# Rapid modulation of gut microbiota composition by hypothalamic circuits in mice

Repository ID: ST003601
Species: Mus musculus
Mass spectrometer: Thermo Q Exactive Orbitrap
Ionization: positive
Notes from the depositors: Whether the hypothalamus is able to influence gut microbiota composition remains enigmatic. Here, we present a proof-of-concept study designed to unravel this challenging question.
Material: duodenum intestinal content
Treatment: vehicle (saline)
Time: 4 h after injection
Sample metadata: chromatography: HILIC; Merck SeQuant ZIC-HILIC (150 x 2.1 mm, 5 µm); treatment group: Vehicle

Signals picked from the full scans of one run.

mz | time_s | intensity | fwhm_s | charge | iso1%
67.0418 | 13 | 2.4e5 | 26 | - | -
105.0423 | 16 | 7.3e5 | 36 | - | -
64.0160 | 16 | 6.8e5 | 43 | - | -
88.0756 | 16 | 4.3e5 | 16 | - | -
60.0447 | 16 | 3.4e5 | 36 | - | -
82.0526 | 16 | 6.8e4 | 20 | - | -
107.9668 | 23 | 4.0e5 | 33 | - | -
60.0810 | 23 | 2.3e5 | 39 | - | -
74.0601 | 26 | 1.7e5 | 32 | - | -
81.0642 | 29 | 4.2e4 | 32 | - | -
90.0549 | 36 | 1.7e6 | 20 | - | -
88.0757 | 36 | 4.0e5 | 16 | - | -
76.0393 | 36 | 2.2e5 | 13 | - | -
83.0408 | 36 | 1.4e5 | 29 | - | -
151.0614 | 39 | 1.6e6 | 23 | - | -
116.0706 | 39 | 1.3e6 | 23 | - | -
137.0457 | 39 | 4.4e5 | 13 | - | -
79.0292 | 42 | 4.1e5 | 16 | - | -
74.0964 | 45 | 8.5e5 | 20 | - | -
95.0634 | 45 | 4.8e4 | 49 | - | -
634.5399 | 52 | 9.6e5 | 17 | - | -
337.2734 | 55 | 1.6e6 | 10 | - | -
520.5080 | 55 | 1.2e6 | 10 | 1 | 36
369.3512 | 55 | 1.1e6 | 13 | 1 | 27
355.2838 | 55 | 9.2e5 | 10 | - | -
372.3105 | 55 | 8.9e5 | 17 | 1 | 21
228.1957 | 55 | 5.5e5 | 17 | - | -
244.1906 | 55 | 4.7e5 | 17 | - | -
388.3044 | 55 | 2.6e5 | 17 | - | -
377.3215 | 55 | 1.1e5 | 23 | - | -
324.2894 | 59 | 1.5e6 | 17 | - | -
353.2683 | 59 | 1.0e6 | 10 | - | -
171.1491 | 59 | 8.7e5 | 17 | - | -
351.2526 | 59 | 6.4e5 | 13 | - | -
139.1117 | 59 | 6.2e5 | 10 | - | -
180.1018 | 59 | 5.2e5 | 17 | - | -
339.2529 | 59 | 4.5e5 | 13 | - | -
369.2632 | 59 | 3.8e5 | 17 | - | -
321.2421 | 59 | 3.7e5 | 13 | - | -
335.2214 | 59 | 3.1e5 | 17 | - | -
210.1125 | 59 | 2.8e5 | 20 | - | -
251.1851 | 59 | 2.8e5 | 20 | - | -
279.2316 | 59 | 2.4e5 | 13 | - | -
280.2632 | 59 | 2.2e5 | 27 | - | -
143.1067 | 59 | 2.2e5 | 13 | - | -
295.2266 | 59 | 2.1e5 | 13 | - | -
319.2265 | 59 | 2.1e5 | 20 | - | -
327.2525 | 59 | 1.8e5 | 20 | - | -
297.2422 | 59 | 1.7e5 | 13 | - | -
237.1483 | 59 | 1.6e5 | 20 | - | -
223.1691 | 59 | 1.3e5 | 13 | - | -
102.0549 | 59 | 1.2e5 | 13 | - | -
83.0501 | 59 | 8.4e4 | 20 | - | -
373.2950 | 59 | 7.4e4 | 13 | - | -
175.1318 | 59 | 6.7e4 | 30 | - | -
84.0807 | 62 | 1.6e6 | 36 | - | -
427.3244 | 62 | 8.2e5 | 13 | - | -
60.0447 | 62 | 8.1e5 | 13 | - | -
261.1265 | 62 | 8.0e5 | 13 | - | -
137.0458 | 62 | 5.6e5 | 13 | - | -
130.0499 | 62 | 4.2e5 | 13 | - | -
291.1700 | 62 | 3.2e5 | 10 | - | -
212.1281 | 62 | 2.8e5 | 13 | - | -
356.2534 | 62 | 2.7e5 | 10 | - | -
391.2849 | 62 | 1.6e5 | 23 | - | -
144.0656 | 62 | 1.3e5 | 17 | - | -
222.1336 | 62 | 1.1e5 | 23 | - | -
182.1175 | 62 | 7.9e4 | 40 | - | -
186.1489 | 62 | 6.8e4 | 23 | - | -
348.3106 | 62 | 4.7e4 | 23 | - | -
210.1487 | 65 | 1.7e6 | 13 | 1 | 12
464.2820 | 65 | 7.0e5 | 10 | 1 | 26
181.1335 | 65 | 3.9e5 | 20 | - | -
239.1486 | 65 | 3.7e5 | 27 | - | -
328.2226 | 65 | 3.0e5 | 10 | - | -
208.1332 | 65 | 2.2e5 | 23 | - | -
300.1915 | 65 | 1.1e5 | 13 | - | -
215.1389 | 69 | 1.4e6 | 13 | - | -
201.1233 | 69 | 1.3e6 | 17 | - | -
144.1019 | 69 | 3.8e5 | 17 | - | -
136.1121 | 69 | 3.3e5 | 10 | - | -
217.1181 | 72 | 6.0e5 | 17 | - | -
88.0393 | 75 | 7.8e5 | 23 | - | -
71.0604 | 75 | 3.5e5 | 10 | - | -
114.0913 | 75 | 2.7e5 | 33 | - | -
300.1801 | 75 | 2.2e5 | 13 | - | -
371.2423 | 75 | 2.0e5 | 13 | - | -
123.0851 | 75 | 1.8e5 | 20 | - | -
130.0611 | 75 | 1.5e5 | 17 | - | -
62.0603 | 75 | 1.4e5 | 26 | - | -
154.0861 | 75 | 1.2e5 | 27 | - | -
192.1053 | 75 | 7.9e4 | 17 | - | -
108.0808 | 75 | 6.8e4 | 17 | - | -
223.1174 | 75 | 6.4e4 | 17 | - | -
112.0869 | 75 | 6.3e4 | 20 | - | -
123.0995 | 75 | 4.7e4 | 20 | - | -
75.0998 | 75 | 4.2e4 | 17 | - | -
242.1384 | 79 | 1.6e6 | 10 | - | -
305.1855 | 79 | 1.1e6 | 10 | - | -
374.2099 | 79 | 7.5e5 | 20 | - | -
174.1124 | 79 | 6.8e5 | 13 | - | -
210.1123 | 79 | 6.6e5 | 13 | - | -
180.1017 | 79 | 5.0e5 | 13 | - | -
268.1539 | 79 | 4.1e5 | 20 | - | -
158.0963 | 79 | 3.6e5 | 13 | - | -
228.1592 | 79 | 3.1e5 | 36 | - | -
60.0810 | 79 | 2.5e5 | 135 | - | -
339.2523 | 79 | 2.0e5 | 13 | - | -
126.0913 | 79 | 1.8e5 | 43 | - | -
375.2738 | 79 | 9.5e4 | 17 | - | -
144.0807 | 79 | 7.9e4 | 10 | - | -
182.0811 | 79 | 6.7e4 | 20 | - | -
109.0716 | 79 | 5.1e4 | 20 | - | -
159.1240 | 79 | 4.3e4 | 20 | - | -
111.0917 | 79 | 4.3e4 | 17 | - | -
116.0706 | 82 | 1.4e6 | 131 | - | -
358.2328 | 82 | 9.0e5 | 20 | - | -
154.0497 | 82 | 8.2e5 | 13 | - | -
64.0160 | 82 | 5.6e5 | 30 | - | -
563.2648 | 82 | 4.9e5 | 10 | - | -
79.9898 | 82 | 2.2e5 | 43 | - | -
346.1782 | 82 | 1.8e5 | 23 | - | -
129.1019 | 82 | 1.5e5 | 13 | - | -
181.0970 | 82 | 6.6e4 | 49 | - | -
255.1588 | 82 | 6.1e4 | 13 | - | -
91.0583 | 82 | 4.7e4 | 20 | - | -
140.1069 | 85 | 1.7e6 | 10 | - | -
130.1590 | 85 | 1.5e6 | 95 | - | -
212.1491 | 85 | 1.4e6 | 16 | - | -
216.1229 | 85 | 1.3e6 | 16 | - | -
151.0964 | 85 | 9.6e5 | 33 | - | -
168.1229 | 85 | 7.1e5 | 33 | - | -
83.0579 | 85 | 4.0e5 | 56 | - | -
214.1073 | 85 | 2.2e5 | 20 | - | -
288.1547 | 85 | 1.9e5 | 10 | - | -
256.1751 | 89 | 1.8e6 | 16 | - | -
342.2380 | 89 | 1.6e6 | 16 | 1 | 18
123.0512 | 89 | 1.6e6 | 20 | - | -
300.2012 | 89 | 1.5e6 | 13 | - | -
372.2485 | 89 | 1.4e6 | 16 | - | -
239.1486 | 89 | 1.2e6 | 16 | - | -
245.1492 | 89 | 1.1e6 | 16 | - | -
176.0375 | 89 | 9.4e5 | 10 | - | -
270.1695 | 89 | 8.6e5 | 23 | - | -
356.2533 | 89 | 7.4e5 | 10 | - | -
238.1435 | 89 | 6.6e5 | 16 | - | -
400.3236 | 89 | 4.0e5 | 13 | - | -
146.0812 | 89 | 3.8e5 | 16 | - | -
158.0810 | 89 | 3.7e5 | 16 | - | -
424.3051 | 89 | 3.6e5 | 33 | - | -
273.1804 | 89 | 3.6e5 | 10 | - | -
212.1280 | 89 | 3.5e5 | 20 | - | -
392.2175 | 89 | 3.1e5 | 20 | - | -
243.1337 | 89 | 3.1e5 | 33 | - | -
186.1123 | 89 | 2.4e5 | 20 | - | -
390.2041 | 89 | 1.8e5 | 16 | - | -
359.2795 | 89 | 1.6e5 | 13 | - | -
260.1491 | 89 | 1.6e5 | 23 | - | -
167.0812 | 89 | 1.5e5 | 26 | - | -
142.0862 | 89 | 1.3e5 | 33 | - | -
224.1281 | 89 | 1.2e5 | 23 | - | -
246.1329 | 89 | 1.2e5 | 23 | - | -
101.0709 | 89 | 1.1e5 | 46 | - | -
79.0412 | 92 | 1.8e6 | 13 | - | -
164.0817 | 92 | 1.3e6 | 13 | - | -
344.2274 | 92 | 9.8e5 | 10 | - | -
206.1384 | 92 | 9.4e5 | 16 | - | -
80.0493 | 92 | 8.8e5 | 13 | - | -
328.2225 | 92 | 8.5e5 | 13 | - | -
330.2454 | 92 | 8.2e5 | 13 | - | -
204.1229 | 92 | 5.5e5 | 13 | - | -
231.1336 | 92 | 5.0e5 | 26 | - | -
348.2682 | 92 | 4.8e5 | 10 | - | -
115.0501 | 92 | 4.5e5 | 16 | - | -
215.1390 | 92 | 4.1e5 | 13 | - | -
112.0757 | 92 | 2.9e5 | 13 | - | -
301.1752 | 92 | 2.1e5 | 13 | - | -
96.0442 | 92 | 1.4e5 | 23 | - | -
293.1491 | 92 | 1.4e5 | 23 | - | -
89.0709 | 92 | 6.6e4 | 20 | - | -
314.2068 | 95 | 1.2e6 | 13 | - | -
217.1180 | 95 | 1.0e6 | 13 | - | -
132.0655 | 95 | 7.4e5 | 10 | - | -
401.2386 | 95 | 6.4e5 | 13 | - | -
155.1065 | 95 | 4.7e5 | 10 | - | -
399.2595 | 95 | 4.6e5 | 13 | - | -
169.0970 | 95 | 4.2e5 | 20 | - | -
325.2116 | 95 | 3.8e5 | 13 | - | -
443.2858 | 95 | 3.6e5 | 13 | - | -
146.0599 | 95 | 3.4e5 | 10 | - | -
67.0418 | 95 | 3.2e5 | 118 | - | -
344.2172 | 95 | 3.1e5 | 13 | - | -
469.3015 | 95 | 2.5e5 | 13 | - | -
439.2912 | 95 | 1.7e5 | 16 | - | -
151.0865 | 95 | 1.3e5 | 16 | - | -
106.0524 | 95 | 8.8e4 | 36 | - | -
267.1714 | 95 | 8.4e4 | 43 | - | -
142.1226 | 95 | 5.0e4 | 43 | - | -
246.1519 | 98 | 1.6e6 | 16 | 1 | 13
373.1058 | 98 | 1.2e6 | 10 | - | -
388.2536 | 98 | 8.2e5 | 13 | 1 | 19
356.0792 | 98 | 6.9e5 | 10 | - | -
152.1069 | 98 | 6.0e5 | 16 | - | -
208.0637 | 98 | 5.8e5 | 10 | - | -
755.5592 | 98 | 5.1e5 | 10 | - | -
413.2752 | 98 | 4.2e5 | 16 | - | -
170.1174 | 98 | 3.0e5 | 23 | - | -
128.1069 | 98 | 1.8e5 | 20 | - | -
232.1366 | 98 | 1.5e5 | 26 | - | -
229.1545 | 98 | 1.5e5 | 26 | - | -
387.2233 | 98 | 1.2e5 | 16 | - | -
287.1596 | 98 | 1.2e5 | 36 | - | -
802.6750 | 98 | 1.2e5 | 10 | - | -
318.1730 | 98 | 1.1e5 | 16 | - | -
158.1175 | 98 | 7.9e4 | 59 | - | -
512.3433 | 98 | 7.4e4 | 26 | - | -
340.0844 | 102 | 1.8e6 | 16 | 1 | 14
357.1109 | 102 | 1.3e6 | 16 | - | -
427.2911 | 102 | 9.8e5 | 13 | 1 | 21
718.5801 | 102 | 7.0e5 | 10 | - | -
404.2274 | 102 | 6.5e5 | 10 | - | -
230.1649 | 102 | 5.4e5 | 13 | - | -
255.0648 | 102 | 3.4e5 | 20 | - | -
198.1123 | 102 | 3.1e5 | 13 | - | -
83.0804 | 102 | 2.3e5 | 49 | - | -
445.2651 | 102 | 2.2e5 | 13 | - | -
83.0407 | 102 | 1.4e5 | 23 | - | -
135.1167 | 102 | 1.0e5 | 29 | - | -
85.0668 | 102 | 6.4e4 | 43 | - | -
93.0447 | 102 | 5.4e4 | 125 | - | -
716.5660 | 105 | 1.5e6 | 13 | 1 | 42
479.2493 | 105 | 3.4e5 | 10 | - | -
144.9821 | 108 | 1.7e6 | 23 | - | -
100.0756 | 108 | 1.6e6 | 88 | - | -
245.1492 | 108 | 8.8e5 | 13 | - | -
432.2796 | 108 | 6.1e5 | 16 | - | -
178.0895 | 108 | 5.8e5 | 13 | - | -
484.3628 | 108 | 5.5e5 | 16 | 1 | 32
376.1530 | 108 | 4.3e5 | 10 | - | -
290.1416 | 108 | 3.8e5 | 20 | - | -
186.0760 | 108 | 3.2e5 | 13 | - | -
314.1704 | 108 | 1.8e5 | 20 | - | -
546.3088 | 108 | 1.8e5 | 10 | - | -
348.1580 | 108 | 1.4e5 | 30 | - | -
133.0760 | 108 | 1.0e5 | 23 | - | -
357.2128 | 108 | 8.2e4 | 16 | - | -
103.9551 | 108 | 5.9e4 | 16 | - | -
162.1124 | 108 | 4.2e4 | 26 | - | -
533.3251 | 111 | 1.9e6 | 40 | 1 | 29
262.1645 | 111 | 1.4e6 | 13 | - | -
244.1540 | 111 | 7.2e5 | 10 | - | -
72.0808 | 111 | 6.8e5 | 85 | - | -
247.1285 | 111 | 4.6e5 | 13 | - | -
227.1388 | 111 | 4.3e5 | 13 | - | -
154.0622 | 111 | 3.6e5 | 13 | - | -
390.2350 | 111 | 3.5e5 | 13 | - | -
272.1311 | 111 | 2.9e5 | 13 | - | -
516.2989 | 111 | 2.9e5 | 33 | 1 | 33
127.0865 | 111 | 2.7e5 | 20 | - | -
184.0968 | 111 | 2.6e5 | 33 | - | -
473.2966 | 111 | 2.0e5 | 20 | - | -
229.1180 | 111 | 1.7e5 | 39 | - | -
208.1122 | 111 | 1.7e5 | 13 | - | -
218.1020 | 111 | 1.6e5 | 13 | - | -
102.0549 | 111 | 1.4e5 | 16 | - | -
256.1289 | 111 | 1.0e5 | 26 | - | -
100.1120 | 111 | 9.3e4 | 102 | - | -
390.1686 | 111 | 8.5e4 | 16 | - | -
206.1011 | 111 | 7.5e4 | 16 | - | -
176.0375 | 115 | 1.2e6 | 13 | - | -
215.0483 | 115 | 1.1e6 | 10 | - | -
114.0550 | 115 | 7.6e5 | 10 | - | -
330.2018 | 115 | 5.4e5 | 13 | 1 | 15
291.1546 | 115 | 5.2e5 | 10 | - | -
224.0763 | 115 | 4.5e5 | 16 | - | -
130.0611 | 115 | 3.5e5 | 13 | - | -
190.0532 | 115 | 3.3e5 | 16 | - | -
188.0916 | 115 | 3.0e5 | 16 | - | -
230.1020 | 115 | 2.4e5 | 16 | - | -
185.0920 | 115 | 2.4e5 | 13 | - | -
295.0777 | 115 | 2.3e5 | 13 | - | -
241.1180 | 115 | 2.1e5 | 13 | - | -
194.0967 | 115 | 1.8e5 | 13 | - | -
141.1134 | 115 | 1.6e5 | 30 | - | -
215.1388 | 115 | 1.6e5 | 20 | - | -
444.2224 | 115 | 1.6e5 | 13 | - | -
433.2114 | 115 | 1.5e5 | 13 | - | -
161.0920 | 115 | 1.5e5 | 16 | - | -
218.1209 | 115 | 1.5e5 | 23 | - | -
124.1001 | 115 | 1.5e5 | 72 | - | -
86.0963 | 115 | 1.4e5 | 131 | - | -
208.0460 | 115 | 1.3e5 | 16 | - | -
248.0583 | 115 | 1.2e5 | 26 | - | -
358.1965 | 115 | 1.1e5 | 16 | - | -
148.0425 | 115 | 9.9e4 | 36 | - | -
140.0705 | 115 | 9.4e4 | 46 | - | -
284.1601 | 115 | 6.7e4 | 20 | - | -
165.0909 | 115 | 6.6e4 | 23 | - | -
419.1953 | 115 | 5.9e4 | 30 | - | -
208.0637 | 118 | 1.2e6 | 13 | - | -
300.1914 | 118 | 1.1e6 | 13 | 1 | 13
176.0739 | 118 | 1.1e6 | 13 | - | -
314.2069 | 118 | 8.8e5 | 13 | - | -
286.1757 | 118 | 7.9e5 | 13 | - | -
88.0757 | 118 | 4.7e5 | 88 | - | -
213.1232 | 118 | 2.7e5 | 23 | - | -
255.1336 | 118 | 2.6e5 | 13 | - | -
259.1649 | 118 | 2.4e5 | 20 | - | -
316.1862 | 118 | 2.2e5 | 20 | - | -
476.3062 | 118 | 2.2e5 | 29 | - | -
177.1636 | 118 | 2.0e5 | 20 | - | -
195.1743 | 118 | 1.5e5 | 16 | - | -
480.2777 | 118 | 1.3e5 | 26 | 1 | 32
510.3282 | 118 | 9.6e4 | 16 | - | -
155.0814 | 118 | 8.9e4 | 52 | - | -
180.0809 | 118 | 8.5e4 | 16 | - | -
117.0739 | 118 | 8.5e4 | 108 | - | -
413.2384 | 118 | 7.8e4 | 23 | - | -
225.1232 | 118 | 6.5e4 | 23 | - | -
141.0658 | 118 | 3.5e4 | 36 | - | -
429.2702 | 121 | 1.0e6 | 13 | 1 | 23
417.2337 | 121 | 6.0e5 | 13 | - | -
328.1862 | 121 | 5.4e5 | 16 | - | -
172.0967 | 121 | 5.0e5 | 16 | - | -
344.2176 | 121 | 2.5e5 | 13 | - | -
155.1066 | 121 | 1.9e5 | 16 | - | -
76.0393 | 121 | 1.8e5 | 121 | - | -
173.1285 | 121 | 1.2e5 | 20 | - | -
197.0920 | 121 | 1.1e5 | 20 | - | -
298.0965 | 124 | 1.8e6 | 10 | - | -
190.1072 | 124 | 8.7e5 | 26 | - | -
170.0810 | 124 | 6.5e5 | 13 | - | -
497.3580 | 124 | 6.2e5 | 13 | - | -
844.6863 | 124 | 5.6e5 | 13 | 1 | 53
185.1284 | 124 | 4.4e5 | 13 | - | -
425.2390 | 124 | 4.4e5 | 13 | - | -
480.3314 | 124 | 4.1e5 | 13 | - | -
123.0854 | 124 | 3.7e5 | 20 | - | -
155.1178 | 124 | 3.3e5 | 40 | - | -
472.2221 | 124 | 2.8e5 | 13 | - | -
332.1632 | 124 | 2.4e5 | 17 | - | -
224.0915 | 124 | 1.6e5 | 16 | - | -
334.1424 | 124 | 1.4e5 | 33 | - | -
167.0736 | 124 | 1.3e5 | 16 | - | -
399.2233 | 124 | 1.1e5 | 13 | - | -
293.1490 | 124 | 1.1e5 | 20 | - | -
224.1279 | 124 | 9.7e4 | 20 | - | -
159.0764 | 124 | 8.8e4 | 17 | - | -
166.1226 | 124 | 7.6e4 | 20 | - | -
442.2070 | 124 | 4.1e4 | 23 | - | -
288.1549 | 124 | 3.7e4 | 17 | - | -
141.0038 | 128 | 1.2e6 | 16 | - | -
183.1127 | 128 | 1.1e6 | 13 | - | -
551.2853 | 128 | 1.1e6 | 10 | - | -
342.2018 | 128 | 9.1e5 | 17 | 1 | 14
461.2712 | 128 | 8.6e5 | 13 | - | -
164.0738 | 128 | 8.4e5 | 13 | - | -
669.4144 | 128 | 7.1e5 | 17 | 1 | 41
98.0600 | 128 | 3.2e5 | 131 | - | -
790.6398 | 128 | 1.9e5 | 10 | - | -
466.3160 | 128 | 1.7e5 | 17 | - | -
158.0303 | 128 | 1.7e5 | 13 | - | -
818.6704 | 128 | 1.4e5 | 13 | - | -
168.1018 | 128 | 1.3e5 | 17 | - | -
159.1127 | 128 | 9.8e4 | 26 | - | -
209.0919 | 128 | 9.5e4 | 72 | - | -
483.3431 | 128 | 8.7e4 | 17 | - | -
103.9552 | 128 | 6.8e4 | 46 | - | -
152.0818 | 128 | 6.4e4 | 36 | - | -
127.0502 | 128 | 5.0e4 | 26 | - | -
81.0481 | 128 | 4.6e4 | 33 | - | -
142.1226 | 128 | 4.1e4 | 62 | - | -
408.2927 | 131 | 9.7e5 | 13 | - | -
884.5428 | 131 | 8.1e5 | 13 | 1 | 56
169.0970 | 131 | 5.4e5 | 13 | - | -
139.1117 | 131 | 2.9e5 | 13 | - | -
447.2599 | 131 | 1.9e5 | 13 | - | -
762.6084 | 131 | 1.9e5 | 13 | - | -
520.3323 | 131 | 1.5e5 | 17 | - | -
389.1846 | 131 | 1.4e5 | 13 | - | -
364.1863 | 131 | 1.3e5 | 30 | - | -
860.5436 | 131 | 1.2e5 | 10 | - | -
304.1574 | 131 | 7.2e4 | 30 | - | -
274.1394 | 135 | 1.7e6 | 13 | 1 | 11
734.5770 | 135 | 1.5e6 | 13 | 1 | 44
474.2378 | 135 | 7.5e5 | 13 | - | -
148.0968 | 135 | 9.5e4 | 20 | - | -
110.0600 | 135 | 7.9e4 | 23 | - | -
597.3056 | 135 | 7.5e4 | 17 | - | -
298.1283 | 135 | 6.7e4 | 13 | - | -
141.1022 | 138 | 4.3e5 | 36 | - | -
332.1810 | 138 | 4.0e5 | 20 | 1 | 15
250.0931 | 138 | 3.4e5 | 13 | - | -
361.1965 | 138 | 3.0e5 | 17 | - | -
204.0866 | 138 | 1.4e5 | 20 | - | -
349.2078 | 138 | 5.8e4 | 13 | - | -
433.2107 | 138 | 3.2e4 | 17 | - | -
413.2753 | 141 | 1.5e6 | 13 | 1 | 18
217.1181 | 141 | 1.4e6 | 13 | - | -
175.1480 | 141 | 9.9e5 | 10 | - | -
